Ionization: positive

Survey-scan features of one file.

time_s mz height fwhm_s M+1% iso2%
1093 108.959 6.1e0 3 - -
1094 140.998 1.3e1 7 - -
1094 291.860 1.1e1 4 - -
1094 242.900 8.1e0 3 - -
1095 137.969 1.1e1 10 - -
1095 125.968 8.1e0 10 - -
1095 256.888 1.8e1 5 - -
1095 100.013 6.9e0 3 - -
1096 115.973 2.7e1 4 - -
1097 100.511 1.5e1 6 14 -
1097 171.991 8.8e0 6 - -
1098 154.969 2.4e1 7 - -
1098 235.867 9.1e0 5 - -
1098 276.901 1.7e1 7 - -
1098 414.757 6.1e0 5 - -
1099 310.862 7.1e0 5 - -
1099 234.949 7.8e0 4 - -
1099 278.902 5.1e0 5 - -
1100 145.943 3.5e1 3 - -
1101 111.973 3.2e1 7 - -
1102 241.892 2.4e1 6 - -
1102 115.967 1.8e1 6 - -
1102 235.876 1.3e1 5 - -
1103 278.914 6.1e0 3 - -
1103 260.869 1.1e1 7 - -
1103 218.876 8.8e0 4 - -
1104 182.988 4.0e1 4 - -
1104 512.812 6.1e0 4 - -
1104 128.955 4.4e1 16 - -
1104 338.857 1.2e1 4 - -
1105 131.974 7.5e0 6 - -
1105 153.949 7.1e0 6 - -
1105 161.970 5.8e0 3 - -
1105 217.859 7.1e0 4 - -
1106 146.944 1.7e1 3 - -
1106 117.939 1.9e1 6 - -
1106 201.008 1.8e1 2 - -
1107 114.967 3.4e1 9 - -
1107 118.949 3.2e1 2 - -
1108 100.506 8.1e0 4 - -
1108 100.934 1.1e1 2 - -
1108 101.973 8.1e0 4 - -
1108 124.959 5.3e0 6 - -
1109 160.994 1.1e1 3 - -
1109 480.718 6.1e0 3 - -
1109 193.926 1.6e1 7 - -
1110 182.979 2.7e1 5 - -
1110 131.976 6.1e0 3 - -
1110 285.891 5.1e0 8 - -
1110 408.798 2.0e1 6 - -
1111 111.971 1.4e1 8 - -
1111 108.964 5.2e0 4 - -
1112 130.970 3.7e1 17 - -
1113 263.866 2.4e1 7 - -
1114 258.890 4.4e1 8 - -
1114 142.968 3.8e1 6 - -
1114 101.963 7.1e0 6 - -
1114 195.917 7.1e0 3 - -
1115 246.870 2.9e1 17 - -
1115 102.094 1.9e1 8 - -
1115 117.941 2.5e1 7 - -
1116 201.013 1.5e1 3 - -
1116 275.902 9.1e0 5 - -
1117 159.972 2.9e1 8 - -
1117 145.933 2.8e1 4 - -
1117 398.774 5.1e0 5 - -
1117 125.967 5.1e0 6 - -
1118 142.964 4.1e1 3 - -
1118 114.964 1.5e1 4 - -
1118 156.974 7.1e0 6 - -
1118 155.000 3.6e1 4 - -
1118 101.969 1.1e1 2 - -
1118 115.969 1.0e1 8 - -
1119 135.951 2.7e1 5 - -
1119 102.090 1.6e1 4 - -
1119 139.967 3.5e1 7 - -
1119 137.968 7.1e0 4 - -
1120 146.940 1.7e1 5 - -
1120 100.939 1.7e1 7 - -
1121 163.948 1.1e1 3 - -
1121 276.904 8.1e0 5 - -
1122 117.938 2.9e1 11 - -
1123 193.928 1.1e1 8 - -
1124 186.962 3.0e1 8 - -
1124 408.793 1.5e1 5 - -
1124 163.943 1.2e1 6 - -
1126 184.990 1.0e1 5 - -
1127 142.967 3.3e1 4 - -
1127 135.947 2.5e1 24 - -
1127 263.879 1.2e1 7 - -
1128 185.990 1.5e1 6 - -
1128 102.092 1.5e1 7 - -
1128 107.947 8.1e0 5 - -
1128 111.963 5.1e0 4 - -
1129 142.962 3.2e1 4 - -
1129 117.938 3.2e1 27 - -
1129 262.862 9.1e0 3 - -
1131 143.960 3.2e1 6 - -
1131 114.079 5.1e0 5 - -
1133 142.969 2.9e1 6 - -
1133 128.954 2.4e1 9 - -
1133 155.005 2.2e1 5 - -
1133 135.948 2.9e1 33 - -
1133 159.975 2.0e1 4 - -
1136 155.008 2.0e1 7 - -
1136 263.867 1.5e1 9 - -
1136 107.955 1.4e1 3 - -
1136 408.783 9.1e0 6 - -
1136 163.946 1.2e1 7 - -
1136 262.888 9.1e0 4 - -
1137 128.959 2.5e1 2 - -
1138 182.956 8.1e0 6 - -
1138 140.965 5.7e0 3 - -
1139 201.011 1.0e1 7 - -
1139 136.947 6.1e0 6 - -
1140 142.964 2.8e1 3 - -
1141 186.956 1.7e1 4 - -
1141 363.793 6.1e0 7 - -
1142 145.936 3.3e1 8 - -
1142 146.940 1.6e1 7 - -
1142 179.066 7.1e0 3 - -
1142 408.790 1.4e1 9 - -
1142 137.967 7.1e0 4 - -
1143 130.970 2.5e1 5 - -
1143 142.966 2.7e1 5 - -
1143 128.953 2.3e1 8 - -
1143 155.003 1.9e1 2 - -
1143 100.935 1.2e1 7 - -
1144 160.992 1.2e1 5 - -
1144 101.965 7.1e0 4 - -
1144 149.952 6.1e0 4 - -
1144 130.974 2.3e1 6 - -
1144 128.034 6.1e0 6 - -
1145 102.094 1.6e1 3 - -
1146 195.922 8.1e0 6 - -
1146 145.931 3.0e1 4 - -
1147 146.937 1.6e1 6 - -
1148 158.964 4.3e1 4 - -
1149 235.873 7.1e0 4 - -
1149 107.954 1.2e1 7 - -
1150 142.965 2.5e1 7 - -
1150 139.964 2.4e1 5 - -
1150 106.989 7.1e0 4 - -
1151 145.935 3.8e1 4 - -
1151 102.094 8.8e0 3 - -
1152 185.989 1.4e1 6 - -
1153 156.976 7.1e0 4 - -
1153 177.992 6.1e0 4 - -
1153 163.941 1.5e1 4 - -
1153 220.036 8.1e0 2 - -
1154 111.970 6.6e0 5 - -
1154 139.968 2.5e1 3 - -
1154 258.892 1.2e1 5 - -
1155 143.965 3.1e1 3 - -
1155 185.983 1.4e1 6 - -
1156 246.865 1.0e1 5 - -
1157 117.937 2.8e1 11 - -
1158 118.945 3.8e1 12 - -
1158 107.951 8.1e0 3 - -
1158 408.798 7.1e0 3 - -
1159 154.968 8.4e0 6 - -
1160 142.969 1.7e1 4 - -
1160 160.989 1.4e1 7 - -
1161 102.092 1.2e1 10 - -
1162 241.888 1.0e1 6 - -
1162 142.963 1.9e1 5 - -
1163 186.957 2.5e1 4 - -
1163 130.972 2.0e1 6 - -
1164 117.936 2.3e1 3 - -
1164 139.966 2.0e1 7 - -
1164 146.939 1.2e1 4 - -
1165 201.011 1.3e1 5 - -
1166 143.965 2.1e1 3 - -
1166 453.805 6.4e0 4 - -
